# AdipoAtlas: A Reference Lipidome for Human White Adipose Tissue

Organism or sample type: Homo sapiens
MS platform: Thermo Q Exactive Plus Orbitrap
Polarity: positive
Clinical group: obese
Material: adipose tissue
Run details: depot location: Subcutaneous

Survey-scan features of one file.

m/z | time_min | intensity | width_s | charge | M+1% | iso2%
103.956 | 20.61 | 1.1e6 | 11 | - | - | -
313.274 | 20.62 | 6.2e5 | 18 | - | - | -
654.616 | 20.62 | 4.5e6 | 9 | 1 | 41 | 11
671.558 | 20.62 | 2.1e6 | 10 | 1 | 34 | 9
666.603 | 20.62 | 1.6e6 | 10 | 1 | 41 | 8
815.699 | 20.62 | 1.5e6 | 9 | 1 | 67 | -
964.736 | 20.62 | 8.2e5 | 9 | 1 | 67 | 21
670.590 | 20.62 | 7.1e5 | 9 | 1 | 43 | -
630.579 | 20.62 | 5.2e5 | 7 | 1 | 45 | 44
604.536 | 20.62 | 5.1e5 | 12 | - | - | -
598.577 | 20.67 | 7.3e5 | 11 | 1 | 42 | -
214.084 | 20.68 | 2.0e6 | 14 | - | - | -
223.096 | 20.68 | 1.5e6 | 3 | - | - | -
634.613 | 20.68 | 1.3e6 | 10 | 1 | 46 | 12
656.595 | 20.68 | 1.8e6 | 10 | 1 | 44 | 10
603.532 | 20.68 | 1.2e6 | 13 | - | - | -
605.550 | 20.71 | 2.8e6 | 10 | 1 | 41 | 9
103.956 | 20.71 | 1.3e6 | 40 | - | - | -
668.619 | 20.72 | 5.4e5 | 9 | 1 | 48 | -
177.055 | 20.73 | 2.8e6 | 7 | - | - | -
223.096 | 20.74 | 1.7e6 | 4 | - | - | -
661.517 | 20.75 | 1.9e6 | 10 | 1 | 41 | -
577.517 | 20.75 | 6.1e5 | 11 | 1 | 48 | -
580.538 | 20.75 | 5.1e5 | 11 | 1 | 22 | -
141.000 | 20.75 | 5.5e6 | 10 | - | - | -
640.587 | 20.77 | 5.8e6 | 11 | 1 | 41 | 9
614.572 | 20.77 | 1.6e6 | 11 | 1 | 51 | 13
579.535 | 20.77 | 1.3e6 | 10 | - | - | -
619.527 | 20.78 | 3.1e6 | 10 | 1 | 40 | 10
815.698 | 20.78 | 8.3e5 | 4 | - | - | -
341.305 | 20.78 | 6.8e5 | 10 | - | - | -
628.600 | 20.79 | 4.3e6 | 9 | 1 | 42 | 9
635.501 | 20.79 | 6.9e5 | 10 | 1 | 45 | -
644.574 | 20.79 | 5.5e5 | 10 | 1 | 53 | -
580.603 | 20.79 | 5.1e5 | 7 | 1 | 40 | -
125.986 | 20.82 | 1.3e6 | 36 | - | - | -
214.084 | 20.84 | 1.7e6 | 9 | - | - | -
608.625 | 20.86 | 1.0e6 | 10 | - | - | -
789.685 | 20.87 | 1.2e6 | 10 | 1 | 57 | 16
820.663 | 20.87 | 5.9e5 | 8 | 1 | 49 | -
